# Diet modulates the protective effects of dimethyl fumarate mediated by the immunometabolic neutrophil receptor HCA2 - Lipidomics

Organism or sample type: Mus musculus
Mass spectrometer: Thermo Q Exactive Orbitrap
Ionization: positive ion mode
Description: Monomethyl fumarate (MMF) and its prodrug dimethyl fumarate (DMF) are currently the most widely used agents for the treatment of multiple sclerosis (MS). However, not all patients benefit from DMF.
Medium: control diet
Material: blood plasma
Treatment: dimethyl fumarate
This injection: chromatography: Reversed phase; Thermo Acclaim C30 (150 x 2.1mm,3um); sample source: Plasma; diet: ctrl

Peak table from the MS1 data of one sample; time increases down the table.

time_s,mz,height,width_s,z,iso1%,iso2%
1148,1044.7956,2.6e6,12,1,70,-
1148,998.8031,2.5e6,12,-,-,-
1148,1041.7113,2.2e6,14,1,87,31
1148,922.7622,2.0e6,14,1,58,-
1148,621.4863,1.5e6,19,1,57,-
1148,1177.6843,1.3e6,14,1,53,28
1148,671.5015,1.3e6,11,1,48,-
1148,917.7966,1.3e6,30,-,-,-
1148,730.6112,1.2e6,16,1,65,-
1148,1869.4841,1.2e6,14,1,155,105
1148,953.7513,1.1e6,9,-,-,-
1148,1132.8837,9.0e5,16,1,81,38
1148,1245.6703,8.8e5,12,1,74,-
1148,980.7675,8.3e5,11,1,81,-
1148,1950.4684,7.2e5,12,1,115,-
1148,1058.7013,6.2e5,12,-,-,-
1148,1313.6631,5.7e5,12,1,74,-
1148,1122.8952,4.9e5,9,-,-,-
1148,1031.6823,4.9e5,12,1,82,-
1148,1195.6636,4.3e5,12,-,-,-
1148,813.6833,3.8e5,65,-,-,-
1148,857.7583,3.8e5,21,-,-,-
1148,1039.8096,3.7e5,9,1,93,-
1148,1158.8955,3.7e5,24,1,67,-
1148,1109.6963,3.6e5,9,-,-,-
1148,882.7157,3.5e5,9,-,-,-
1148,1121.8946,3.3e5,14,-,-,-
1148,1128.6731,3.3e5,14,-,-,-
1148,1891.4178,3.2e5,12,-,-,-
1148,1220.3838,3.2e5,9,-,-,-
1148,949.7798,2.9e5,16,-,-,-
1148,985.7224,2.6e5,11,-,-,-
1148,512.9159,2.3e5,85,-,-,-
1148,370.3535,2.0e5,19,-,-,-
1151,735.5665,1.1e6,16,1,67,-
1151,1049.7518,8.7e5,14,1,92,-
1151,1820.4747,5.7e5,15,-,-,-
1151,1381.6480,3.3e5,12,-,-,-
1151,1047.8103,2.8e5,9,-,-,-
1151,545.4552,2.7e5,16,-,-,-
1153,847.6766,4.5e6,13,1,62,19
1153,1798.4094,1.2e6,12,1,122,-
1153,883.7751,5.5e5,14,1,85,-
1153,548.4739,4.7e5,10,-,-,-
1153,825.6937,3.6e5,13,-,-,-
1156,939.6821,4.4e6,19,1,61,-
1156,1824.4263,3.6e6,10,1,114,-
1156,1775.4123,2.0e6,10,-,-,-
1156,889.6665,1.3e6,27,1,44,-
1156,1901.4578,1.1e6,30,-,-,-
1156,571.4704,8.8e5,16,-,-,-
1156,1748.3932,6.1e5,10,-,-,-
1156,310.3091,2.1e5,19,-,-,-
1158,1800.4256,5.6e6,21,1,135,-
1158,912.7636,3.1e6,10,1,60,-
1158,1850.4390,3.0e6,24,1,141,-
1158,1750.4096,2.2e6,24,1,107,-
1158,916.7939,2.2e6,30,-,-,-
1158,960.7759,1.8e6,22,1,59,41
1158,891.7835,1.7e6,16,1,47,-
1158,887.7515,1.1e6,10,-,-,-
1158,886.7466,1.1e6,27,-,-,-
1158,885.6931,9.7e5,21,1,47,-
1158,685.5512,8.5e5,13,-,-,-
1158,1725.3969,8.4e5,24,-,-,-
1158,891.7077,5.8e5,16,-,-,-
1158,680.5965,4.2e5,16,1,68,-
1161,915.6823,8.1e6,13,1,50,21
1161,1025.7545,6.4e6,13,1,75,29
1161,936.7743,5.2e6,10,-,-,-
1161,880.7378,4.6e6,13,1,60,-
1161,935.7794,4.3e6,8,-,-,-
1161,1771.4714,4.2e6,10,1,104,79
1161,1795.4731,1.7e6,13,1,120,-
1161,1103.6702,1.6e6,11,-,-,-
1161,1845.4899,1.1e6,10,1,113,-
1161,1171.6577,8.4e5,16,1,80,-
1161,864.7644,7.6e5,16,-,-,-
1161,961.7231,6.1e5,27,-,-,-
1161,925.7861,5.0e5,21,-,-,-
1161,778.6893,4.6e5,24,-,-,-
1161,1844.4245,3.9e5,28,-,-,-
1161,591.4963,2.7e5,17,-,-,-
1163,623.5020,8.9e6,28,1,52,-
1163,647.5022,4.9e6,13,1,51,-
1163,1821.4868,4.3e6,13,1,138,109
1163,1871.5020,3.2e6,13,1,158,93
1163,956.7668,3.1e6,13,1,73,-
1163,1153.6832,1.7e6,13,-,-,-
1163,929.7496,1.6e6,13,-,-,-
1163,1426.3893,1.2e6,8,-,-,-
1163,1034.7015,7.2e5,16,-,-,-
1163,1357.6491,7.0e5,11,-,-,-
1163,1007.6799,5.9e5,11,1,68,-
1163,256.2994,4.4e5,289,-,-,-
1166,965.6967,9.9e6,16,1,67,40
1166,1876.4568,9.7e6,16,1,132,90
1166,986.7899,5.5e6,16,1,57,17
1166,985.7940,3.2e6,16,-,-,-
1166,1289.6634,8.0e5,11,-,-,-
1166,1221.6722,7.7e5,11,-,-,-
1166,1745.4570,3.8e5,11,-,-,-
1166,1047.8796,3.4e5,21,-,-,-
1166,578.5211,3.2e5,19,-,-,-
1169,1926.4707,3.4e6,11,1,155,99
1169,1036.8060,2.7e6,16,1,49,-
1169,982.7825,1.4e6,28,1,81,-
1169,595.4705,1.3e6,16,1,41,-
1169,1921.5172,1.3e6,11,1,89,-
1169,1035.8094,1.2e6,11,-,-,-
1169,1952.4857,9.7e5,19,1,102,67
1169,830.7230,9.5e5,28,1,68,-
1169,1067.7268,8.4e5,14,-,-,-
1169,860.7303,8.4e5,16,1,67,-
1169,1897.5116,6.7e5,26,1,105,-
1169,603.5311,6.1e5,36,-,-,-
1169,804.7058,5.4e5,13,1,64,-
1169,1724.3947,4.8e5,24,-,-,-
1169,942.8060,4.5e5,31,1,62,-
1169,338.3402,2.9e5,54,-,-,-
1172,1015.7125,4.0e6,14,1,82,80
1172,657.5201,2.6e6,8,-,-,-
1172,369.3503,2.5e6,13,1,30,-
1172,1902.4693,2.2e6,18,1,96,-
1172,740.6749,8.4e5,10,1,64,-
1172,1073.8982,6.7e5,19,1,82,-
1174,1159.9045,3.2e5,10,-,-,-
1177,856.7375,9.9e6,13,1,57,-
1177,861.6925,2.9e6,13,1,55,76
1177,887.7090,2.1e6,13,1,78,17
1177,911.7085,2.1e6,16,1,60,-
1177,711.5667,1.4e6,13,1,53,-
1177,766.6897,1.3e6,16,1,47,-
1177,1701.4000,9.0e5,12,-,-,-
1177,706.6119,6.5e5,16,1,62,-
1177,771.6458,5.7e5,13,-,-,-
1177,1764.4232,4.7e5,18,-,-,-
1177,1052.7718,4.0e5,10,-,-,-
1179,941.6975,8.2e6,12,1,64,-
1179,906.7535,7.5e6,13,1,68,-
1179,903.7427,6.7e6,12,-,-,-
1179,823.6770,4.9e6,12,1,62,15
1179,792.7058,4.8e6,12,1,50,16
1179,962.7914,4.0e6,15,1,56,29
1179,961.7967,2.8e6,15,-,-,-
1179,937.7232,2.6e6,13,1,83,24
1179,1904.4825,2.5e6,21,1,97,65
1179,921.6758,1.8e6,10,-,-,-
1179,1046.8140,1.5e6,18,1,70,-
1179,920.8460,1.5e6,15,-,-,-
1179,797.6614,1.5e6,15,1,54,-
1179,1129.6857,1.3e6,12,-,-,-
1179,1197.6746,7.6e5,12,-,-,-
1179,1815.4425,6.0e5,10,1,79,-
1179,1840.4544,6.0e5,13,-,-,-
1179,1766.4323,4.2e5,15,-,-,-
1182,880.7123,3.2e6,10,-,-,-
1182,905.7503,1.7e6,12,-,-,-
1182,1955.5050,7.6e5,23,1,75,-
1182,521.4552,7.3e5,15,-,-,-
1182,1010.7010,6.2e5,10,-,-,-
1182,991.8066,3.7e5,15,-,-,-
1185,1879.4766,7.6e6,15,1,77,-
1185,991.7129,7.3e6,10,1,71,44
1185,1802.4401,5.5e6,18,1,135,-
1185,547.4711,5.2e6,13,1,44,-
1185,1752.4258,5.0e6,10,1,116,-
1185,924.7808,4.4e6,12,-,-,-
1185,1853.4596,4.3e6,20,-,-,-
1185,958.7848,4.0e6,21,1,57,-
1185,1012.8067,4.0e6,10,1,71,19
1185,1929.4922,3.6e6,10,1,72,36
1185,621.4867,3.4e6,23,1,40,-
1185,971.6835,2.7e6,10,-,-,-
1185,1873.5170,2.6e6,12,1,144,-
1185,1797.4867,2.3e6,10,1,130,-
1185,971.8921,2.2e6,10,-,-,-
1185,1011.8093,2.0e6,15,-,-,-
1185,1726.4089,1.8e6,12,1,98,-
1185,1847.5024,1.5e6,10,1,113,-
1185,1923.5355,1.4e6,10,1,183,-
1185,1043.7253,1.3e6,15,1,94,-
1185,918.8095,1.3e6,27,1,45,-
1185,1721.4547,8.3e5,10,-,-,-
1185,885.7649,6.0e5,18,-,-,-
1187,827.7127,2.8e6,16,1,40,-
1187,1702.4084,1.9e6,13,1,120,67
1187,971.7081,1.7e6,18,-,-,-
1187,912.7758,1.7e6,24,-,-,-
1187,1747.4727,1.5e6,16,1,133,-
1187,671.5011,1.3e6,7,-,-,-
1187,1048.8284,1.3e6,21,1,90,-
1187,892.7929,1.2e6,21,-,-,-
1187,1676.3971,9.6e5,13,-,-,-
1187,865.6647,8.4e5,10,-,-,-
1187,1901.5442,8.4e5,29,-,-,-
1187,1180.7053,6.7e5,12,-,-,-
1192,938.7916,9.5e6,13,1,50,-
1192,896.6970,8.6e6,13,1,77,-
1192,937.7945,6.5e6,11,-,-,-
